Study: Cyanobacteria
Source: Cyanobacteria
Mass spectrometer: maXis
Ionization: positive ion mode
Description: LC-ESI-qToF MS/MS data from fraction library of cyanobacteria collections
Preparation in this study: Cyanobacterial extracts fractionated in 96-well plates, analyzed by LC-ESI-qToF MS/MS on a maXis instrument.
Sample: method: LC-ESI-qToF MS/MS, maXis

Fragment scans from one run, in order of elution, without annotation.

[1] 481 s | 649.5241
m_z = [97.103,109.099,115.039,123.118,135.119,164.065,213.206,219.172,226.948,257.960,288.914,338.251,377.367,407.425,415.428,433.437,434.439,451.452,452.445,469.463,470.466,471.463,487.472,488.471,537.255,600.548,615.309,641.366]
int = [11,11,11,12,12,12,15,10,11,12,11,11,11,18,11,35,24,22,12,26,25,18,100,37,10,11,11,11]

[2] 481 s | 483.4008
m_z = [125.098,140.960,179.041,201.124,288.688,311.315,331.154,337.274,346.055,372.961,373.180,411.819,416.859,433.197,453.729,465.316,471.130,480.395,480.543,481.249,481.355,483.403]
int = [5,4,7,5,8,8,5,5,5,6,5,5,5,5,5,6,5,5,4,9,7,100]

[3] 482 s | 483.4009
m_z = [157.087,230.180,257.053,288.926,299.211,331.125,351.208,376.247,385.777,405.330,418.225,420.042,424.480,440.197,441.781,463.412,466.360,481.228,481.578,483.401]
int = [5,5,6,6,5,4,5,6,6,4,5,6,5,5,5,4,7,6,5,100]

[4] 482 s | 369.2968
m_z = [95.047,107.087,128.981,130.168,134.078,134.939,183.120,193.052,212.198,240.929,250.106,297.976,303.076,307.185,317.197,349.191,350.270,351.713,352.367,359.227,367.228,369.295]
int = [6,9,6,6,6,7,6,6,10,8,8,9,6,8,8,7,7,7,7,8,6,100]

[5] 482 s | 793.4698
m_z = [109.100,257.069,258.239,289.172,301.092,301.182,331.194,337.106,346.240,347.183,383.177,404.249,469.277,470.278,482.406,521.224,563.258,610.443,615.441,631.431,694.417,748.427,749.440,789.537,790.556,791.455,791.539,793.465]
int = [9,8,7,8,14,7,7,8,7,21,8,8,26,10,11,8,8,8,12,8,10,16,23,13,17,8,10,100]

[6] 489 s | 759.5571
m_z = [129.076,145.104,147.120,226.948,273.181,280.186,285.251,285.693,323.123,367.241,391.978,393.358,447.236,528.333,558.421,559.423,575.427,576.433,577.417,593.430,597.428,605.442,628.867,743.513,756.476,756.851,757.478,759.557]
int = [3,3,3,2,6,2,6,2,2,3,2,2,3,3,3,3,4,6,3,3,3,3,2,2,5,2,13,100]

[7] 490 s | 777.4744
m_z = [119.083,160.125,169.103,213.209,272.106,279.244,281.100,285.244,333.167,349.239,367.129,391.190,400.743,467.264,469.275,493.372,498.140,535.209,544.188,559.436,596.434,694.365,744.675,745.398,746.501,761.481,775.524,777.475]
int = [9,7,8,11,8,8,9,10,9,11,12,10,9,9,37,8,11,9,9,18,8,8,7,7,7,8,13,100]

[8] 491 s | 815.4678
m_z = [100.885,148.118,165.092,247.200,267.210,275.207,314.276,315.196,333.204,334.207,356.278,387.903,469.275,470.295,551.279,552.283,553.187,632.836,761.475,762.485,772.782,779.491,780.493,781.495,811.496,812.478,813.611,815.464]
int = [4,4,4,4,4,4,4,6,7,5,5,4,32,4,7,7,4,4,7,5,4,90,37,18,5,5,4,100]

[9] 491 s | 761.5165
m_z = [109.103,121.101,173.120,183.071,227.125,285.243,286.252,287.249,288.918,291.277,293.190,297.067,325.201,351.042,474.420,487.224,510.795,548.421,551.310,590.393,594.366,649.324,741.518,746.403,757.480,757.554,759.496,761.515]
int = [9,9,7,6,8,7,7,7,7,7,8,7,7,7,7,7,8,9,7,7,7,7,8,7,22,10,69,100]

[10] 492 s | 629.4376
m_z = [137.093,138.055,189.074,198.185,203.181,276.163,297.311,305.180,315.155,318.208,383.217,387.291,404.781,451.354,456.276,462.252,465.441,485.381,495.775,555.346,574.399,606.892,613.425,626.381,626.422,627.400,627.469,629.435]
int = [12,13,9,9,11,9,9,10,9,9,9,11,9,10,9,10,9,15,8,9,10,8,12,9,17,18,24,100]

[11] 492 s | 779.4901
m_z = [109.100,211.202,258.184,285.240,286.243,288.925,301.087,324.204,329.169,333.204,334.209,338.280,349.240,363.164,387.207,469.277,470.281,538.317,551.278,552.278,559.435,564.369,655.363,760.454,776.461,776.503,777.472,779.490]
int = [8,9,7,27,7,7,7,8,8,12,10,8,7,8,9,23,12,8,17,10,8,8,8,8,9,13,21,100]

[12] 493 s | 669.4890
m_z = [133.070,192.146,206.128,252.204,254.155,262.214,269.224,285.234,291.199,303.191,312.938,317.045,323.102,328.234,369.281,413.232,415.267,478.273,491.378,507.437,508.430,510.458,637.837,638.189,656.051,667.400,667.469,669.487]
int = [4,5,4,4,5,4,4,5,4,4,5,4,4,4,4,6,4,4,7,4,6,4,4,4,4,6,6,100]

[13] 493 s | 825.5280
m_z = [201.164,219.134,220.158,247.206,295.193,313.275,341.263,349.206,353.228,409.303,413.958,441.166,457.327,469.272,470.276,482.268,497.307,544.392,572.807,582.306,597.319,598.344,618.256,761.536,813.432,822.493,823.518,825.536]
int = [8,8,8,8,8,13,8,9,11,8,8,8,8,10,9,8,11,9,9,8,8,11,8,9,9,13,55,100]

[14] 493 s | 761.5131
m_z = [169.038,203.099,219.075,226.950,241.151,255.169,285.243,306.133,335.318,355.171,355.359,460.316,466.485,471.260,473.315,481.739,491.349,522.817,648.381,662.844,687.298,722.466,743.513,757.482,758.408,758.494,759.498,761.512]
int = [7,7,8,10,7,7,7,8,7,8,7,11,8,8,10,9,7,9,9,7,8,7,7,17,7,8,64,100]

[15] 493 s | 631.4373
m_z = [144.061,203.042,226.951,267.917,298.214,322.283,331.136,338.258,350.263,354.268,362.923,363.277,367.233,371.111,397.820,420.296,421.254,421.333,428.822,444.845,458.166,554.793,560.319,628.396,629.389,629.435,629.885,631.436]
int = [5,6,5,7,5,6,6,5,5,5,7,5,5,5,6,6,6,5,5,6,7,6,6,8,7,25,5,100]

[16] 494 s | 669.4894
m_z = [175.053,201.132,213.203,253.143,262.207,285.242,313.274,338.276,372.235,378.343,431.747,443.762,447.245,455.231,464.493,491.371,492.377,497.337,507.405,507.439,508.436,509.378,558.277,601.691,623.379,645.749,667.401,669.489]
int = [2,2,2,3,2,2,2,2,2,2,2,2,2,2,2,5,3,2,2,3,2,3,2,2,2,2,2,100]

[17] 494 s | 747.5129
m_z = [229.143,233.152,234.193,250.119,296.135,302.169,325.123,327.967,339.220,395.256,407.304,476.251,510.094,534.321,536.319,537.327,581.433,583.402,590.447,592.751,615.422,635.091,687.517,699.364,743.494,744.505,745.499,747.513]
int = [5,5,4,4,5,4,8,4,5,5,5,5,5,4,9,8,6,5,4,4,10,4,5,4,13,12,11,100]

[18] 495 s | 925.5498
m_z = [565.957,631.330,677.977,789.982,922.009,923.008,924.016,925.545]
int = [3,5,3,7,100,37,8,24]

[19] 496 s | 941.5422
m_z = [135.080,182.130,213.087,256.094,279.097,282.141,339.291,363.087,383.166,558.803,593.318,631.325,642.395,675.427,684.728,704.358,717.375,747.388,759.393,773.436,774.426,813.474,895.505,896.499,923.537,924.553,938.505,941.545]
int = [8,12,9,8,9,9,9,13,11,9,9,18,8,9,9,25,9,9,10,10,13,15,13,13,11,9,10,100]

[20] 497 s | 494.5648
m_z = [89.072,128.988,226.942,237.141,272.172,311.165,312.127,331.154,333.098,345.301,362.258,374.158,393.232,400.695,410.221,435.205,447.733,456.115,463.275,464.356,478.397,479.395,480.412,481.185,487.699,492.298,492.479,494.565]
int = [11,6,7,5,6,9,7,6,7,9,8,6,6,6,7,9,7,6,7,6,7,14,8,8,6,6,6,100]

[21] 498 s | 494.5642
m_z = [142.935,148.034,162.974,174.137,179.065,180.006,213.002,239.230,242.287,267.178,274.086,288.920,296.104,313.254,335.836,341.208,356.911,360.245,387.154,409.021,417.265,431.240,442.346,459.381,475.322,479.394,492.378,494.562]
int = [9,6,7,8,9,7,6,9,11,7,7,18,7,9,8,7,8,7,9,7,6,6,7,10,8,15,6,100]

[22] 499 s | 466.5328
m_z = [96.057,131.089,149.089,171.128,207.049,253.147,257.232,273.161,299.091,313.271,336.149,342.168,353.268,367.333,378.196,383.209,384.192,405.166,405.318,406.228,438.700,440.243,441.208,441.719,447.283,459.411,464.517,466.533]
int = [7,6,6,8,7,6,8,7,7,7,7,7,7,6,7,7,7,9,7,7,9,8,7,6,6,9,7,100]

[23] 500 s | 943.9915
m_z = [159.112,169.103,214.052,258.159,336.934,394.322,424.694,459.057,560.367,689.940,703.373,733.712,768.720,777.414,806.963,815.440,816.431,828.774,833.795,855.466,858.195,895.530,901.479,904.168,905.377,939.449,941.542,943.995]
int = [8,8,9,8,9,8,8,9,8,9,9,8,9,8,9,10,9,9,8,14,8,11,8,8,8,8,33,100]

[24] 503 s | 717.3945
m_z = [147.113,177.028,189.055,219.139,246.062,313.178,331.186,333.204,367.157,419.237,424.743,451.354,485.288,498.244,499.263,500.275,579.744,625.233,646.517,667.505,689.883,691.457,701.491,713.459,714.504,715.381,715.458,717.397]
int = [11,12,22,10,10,9,19,17,14,16,10,10,11,10,39,14,10,10,11,11,13,11,12,16,13,22,19,100]

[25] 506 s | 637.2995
m_z = [147.089,168.064,234.180,257.117,263.133,277.228,299.125,362.922,430.913,441.768,473.237,507.248,518.256,525.889,532.206,533.260,534.262,546.256,561.245,562.257,563.256,564.271,565.269,593.303,622.380,630.879,634.423,637.301]
int = [13,8,9,11,7,9,9,11,10,10,11,10,9,9,7,11,13,13,98,42,15,11,13,8,7,11,18,100]

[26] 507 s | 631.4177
m_z = [97.103,159.114,165.128,193.085,203.050,204.061,213.200,247.131,318.215,319.153,324.219,326.135,329.212,354.267,373.127,385.245,400.221,433.690,446.218,487.329,489.789,498.910,519.251,557.388,602.218,628.406,629.396,631.416]
int = [7,7,7,8,9,8,7,8,10,7,10,7,8,7,7,7,8,11,8,7,8,7,7,7,8,10,12,100]

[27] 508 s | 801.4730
m_z = [185.045,285.247,301.087,307.224,467.186,475.197,481.197,491.259,492.266,550.271,551.270,552.263,563.277,565.296,605.312,622.466,633.356,634.362,647.328,673.383,674.389,753.416,754.418,755.425,783.454,784.469,799.460,801.476]
int = [6,7,6,6,6,6,6,13,6,10,7,6,12,7,6,6,11,11,9,7,7,13,6,7,12,8,22,100]

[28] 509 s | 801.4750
m_z = [315.107,343.141,385.176,491.263,550.271,551.280,563.283,578.300,603.459,605.323,634.370,671.328,673.393,674.402,691.411,692.473,706.390,716.427,755.438,756.437,778.302,783.462,784.466,797.490,798.501,799.457,799.592,801.472]
int = [4,4,5,11,5,4,5,4,3,4,9,4,4,7,4,3,5,4,4,4,4,4,4,3,5,16,3,100]

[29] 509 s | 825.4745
m_z = [157.050,164.114,181.049,315.111,353.287,383.162,421.198,453.326,462.226,463.258,469.292,517.275,518.276,589.299,672.177,697.397,698.398,699.416,718.390,779.436,780.429,781.431,821.502,822.015,822.516,823.454,823.527,825.476]
int = [10,10,10,18,13,10,11,12,10,10,13,31,10,16,10,58,16,16,11,51,16,14,14,10,27,14,38,100]

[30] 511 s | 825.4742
m_z = [185.043,263.152,285.241,326.139,339.298,387.122,497.305,510.287,517.273,519.270,551.278,589.296,616.307,647.489,697.378,698.387,699.397,738.426,755.414,779.429,780.432,781.432,805.469,808.470,821.502,822.503,823.516,825.473]
int = [6,4,4,4,4,4,6,4,11,4,4,5,5,5,8,7,6,8,5,33,17,4,6,7,8,10,28,100]

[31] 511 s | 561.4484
m_z = [155.088,205.095,232.129,251.105,252.229,259.193,261.106,288.911,299.177,307.231,311.203,335.252,336.248,349.161,376.981,384.913,438.270,444.349,447.198,502.882,518.992,519.468,519.967,538.381,558.408,559.382,559.518,561.448]
int = [12,8,8,7,7,8,7,8,7,8,8,8,9,8,8,8,8,7,10,7,7,11,9,7,8,42,8,100]

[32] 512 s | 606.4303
m_z = [95.084,159.119,287.242,339.203,400.209,411.363,429.390,443.452,459.204,476.223,477.227,486.214,493.219,500.212,500.249,521.264,531.243,533.255,550.252,551.265,559.226,577.236,591.256,594.249,603.404,604.408,604.444,606.429]
int = [43,40,42,44,53,71,60,60,49,65,46,100,50,45,44,59,64,58,46,63,71,51,51,73,54,46,64,84]

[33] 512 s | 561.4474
m_z = [128.072,143.085,149.131,212.200,219.214,223.109,237.107,250.150,285.242,288.920,299.149,305.120,309.244,313.187,324.681,331.234,360.895,371.115,400.723,420.875,421.329,437.237,482.032,528.494,541.262,559.232,559.383,561.447]
int = [3,5,3,4,4,4,3,3,5,5,4,4,3,4,3,4,5,4,7,3,3,3,4,3,4,3,9,100]

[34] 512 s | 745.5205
m_z = [129.083,153.130,195.062,243.944,248.102,276.199,284.154,287.145,337.219,345.363,380.269,399.290,410.149,453.172,463.382,536.315,561.452,579.455,580.465,583.430,584.436,587.468,625.238,729.529,731.562,742.484,743.504,745.521]
int = [4,3,3,3,3,3,3,3,3,3,3,3,3,4,3,5,3,3,4,5,4,4,3,4,3,3,16,100]

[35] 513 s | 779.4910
m_z = [109.069,112.049,119.097,147.115,199.153,229.212,240.176,266.199,285.246,286.241,291.152,334.200,386.270,387.773,447.301,469.275,470.278,496.964,507.755,551.284,667.412,707.427,753.451,764.934,776.514,777.471,777.490,779.492]
int = [6,6,6,5,11,7,5,7,5,7,5,8,6,6,5,37,17,5,6,17,8,6,5,6,8,15,7,100]

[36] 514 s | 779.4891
m_z = [131.076,173.112,186.048,191.143,199.066,210.890,232.171,285.242,293.053,305.176,323.209,333.196,335.221,389.229,409.198,443.263,457.208,469.277,470.279,551.281,552.258,553.269,559.398,599.424,681.406,777.474,777.614,779.490]
int = [4,3,4,3,4,3,4,7,3,3,4,6,8,4,3,3,4,20,8,10,3,4,5,3,4,6,5,100]

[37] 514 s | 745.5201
m_z = [95.090,108.041,133.103,143.085,151.170,203.147,232.921,234.189,241.105,246.162,325.130,349.236,513.052,536.318,536.370,537.319,561.441,579.471,585.919,606.372,633.409,663.721,679.488,741.488,742.493,743.506,743.573,745.520]
int = [6,7,6,6,6,9,7,12,6,6,9,6,6,25,6,8,15,13,6,8,12,7,6,17,12,39,7,100]

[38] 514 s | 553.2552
m_z = [115.955,118.962,187.155,205.103,219.143,259.167,276.216,295.101,393.813,405.374,419.183,473.324,475.371,497.501,509.968,515.435,516.348,526.725,532.546,534.753,536.504,537.490,540.337,550.091,550.437,551.464,551.661,553.253]
int = [6,6,7,7,7,6,6,5,6,5,7,5,7,6,7,6,5,6,6,6,8,6,5,6,5,8,7,100]

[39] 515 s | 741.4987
m_z = [109.098,147.115,149.099,151.112,156.101,161.132,173.128,204.178,217.127,219.137,227.128,229.143,277.192,285.241,291.233,313.271,348.682,405.250,477.172,490.362,508.344,533.339,542.391,561.536,579.450,737.514,738.345,741.492]
int = [18,18,18,31,21,21,19,19,18,23,19,18,21,85,18,20,18,19,20,22,18,20,20,19,29,25,20,100]

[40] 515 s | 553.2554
m_z = [106.947,158.960,159.119,200.053,203.073,280.222,288.923,309.191,323.245,404.665,407.465,413.861,443.314,490.525,501.402,504.218,513.291,519.773,526.994,528.010,528.494,529.001,532.032,536.988,537.975,551.299,551.462,553.256]
int = [2,4,2,3,3,3,3,2,2,3,2,2,3,3,3,3,3,3,2,2,2,3,3,2,4,3,20,100]

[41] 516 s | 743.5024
m_z = [133.107,158.981,236.115,269.169,275.195,285.242,312.859,313.266,320.235,325.122,351.262,395.236,426.369,435.180,490.199,500.382,536.320,561.491,579.461,632.379,669.409,721.506,725.485,739.449,740.498,740.570,741.485,743.505]
int = [4,4,4,4,10,7,5,4,4,9,5,4,5,4,5,4,13,5,5,5,4,4,5,4,4,4,7,100]

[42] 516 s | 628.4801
m_z = [129.055,227.173,248.971,280.869,285.240,288.928,301.163,313.272,320.189,354.268,401.213,424.901,462.791,468.383,513.412,515.222,525.775,527.364,537.269,538.243,585.452,586.227,602.179,617.934,625.271,625.458,626.450,628.476]
int = [23,17,21,20,42,20,18,18,19,17,18,20,21,22,22,18,20,24,20,18,22,20,26,20,18,45,25,100]

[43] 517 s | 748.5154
m_z = [160.115,234.176,244.062,266.157,285.252,311.263,314.276,325.126,331.154,335.259,347.171,394.262,470.712,495.204,497.308,534.318,536.314,537.320,626.423,650.435,706.141,726.513,744.511,744.864,745.511,746.432,746.517,748.511]
int = [8,12,8,10,10,9,8,10,8,8,10,13,8,14,9,9,100,16,10,9,14,10,65,11,82,10,37,79]

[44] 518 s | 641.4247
m_z = [97.103,135.089,135.119,137.135,149.131,163.151,183.067,217.191,264.141,270.113,271.120,285.240,286.248,321.168,362.208,377.185,398.726,413.220,414.219,465.361,466.232,479.372,480.383,481.406,616.889,624.438,639.416,641.428]
int = [10,9,10,11,14,10,9,10,9,11,10,78,13,13,9,9,9,37,21,27,10,100,17,11,10,10,13,21]

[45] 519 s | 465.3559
m_z = [105.076,109.100,159.109,181.121,207.115,216.980,243.301,265.177,281.096,281.179,287.253,287.303,298.087,301.167,313.254,335.296,349.199,352.053,363.676,368.165,380.739,409.738,412.207,417.709,427.298,447.434,463.275,465.353]
int = [18,18,23,18,18,16,19,16,18,16,20,21,23,19,18,18,21,16,22,42,19,16,19,17,20,16,16,100]

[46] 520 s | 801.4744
m_z = [110.103,257.105,286.181,313.276,341.108,477.211,479.373,480.390,493.274,505.235,519.303,523.246,541.355,550.269,579.285,591.309,604.334,620.349,623.418,674.386,706.387,715.401,716.404,755.436,756.433,798.491,799.458,801.473]
int = [8,8,8,10,8,17,12,10,20,11,10,16,9,10,8,10,8,8,8,11,9,11,8,19,15,12,11,100]

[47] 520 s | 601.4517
m_z = [140.104,155.108,173.115,234.180,282.155,285.237,286.250,299.142,303.281,313.137,321.221,367.214,373.187,373.215,390.257,391.264,429.353,453.229,498.900,513.263,559.439,565.272,571.917,583.479,598.453,599.373,599.443,601.450]
int = [9,8,8,12,9,14,9,9,9,10,10,10,9,10,98,21,9,9,10,9,8,10,12,8,9,15,10,100]

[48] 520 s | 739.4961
m_z = [121.103,177.125,195.138,211.208,229.142,269.182,275.200,285.241,286.241,350.241,355.241,413.211,439.344,440.339,475.261,479.369,480.375,481.380,559.438,560.445,617.375,623.415,624.416,641.423,721.488,723.480,729.911,736.482]
int = [12,16,17,12,13,15,29,100,28,14,16,15,19,13,12,85,36,16,36,21,13,12,16,13,22,13,13,21]

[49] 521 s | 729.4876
m_z = [159.117,202.090,206.096,208.130,230.180,241.207,264.157,280.139,298.172,313.276,342.245,367.157,401.321,424.845,469.257,498.287,510.845,518.308,556.397,590.403,669.434,708.511,709.339,725.445,725.536,726.554,727.467,729.488]
int = [9,9,8,8,8,12,9,9,8,13,8,8,8,8,8,10,8,8,8,11,8,11,8,10,8,9,16,100]

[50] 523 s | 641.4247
m_z = [195.135,251.165,270.184,285.243,286.242,377.200,413.217,414.217,451.216,452.212,465.350,466.229,467.229,476.254,479.369,480.380,492.208,493.214,493.254,522.251,538.254,539.264,547.239,565.241,566.249,621.275,623.413,639.281]
int = [12,10,14,78,11,10,39,18,15,10,25,16,10,10,64,15,14,13,13,16,17,13,12,33,16,17,18,100]

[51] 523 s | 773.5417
m_z = [163.111,165.130,190.101,229.121,257.191,285.240,286.140,313.269,349.176,409.242,447.300,465.357,469.278,479.372,544.333,545.337,551.274,557.712,562.349,563.356,575.423,576.430,609.447,721.450,745.539,758.562,771.479,773.538]
int = [20,21,20,24,26,70,22,26,21,20,23,40,77,61,29,29,24,20,34,33,24,20,20,21,21,19,26,100]
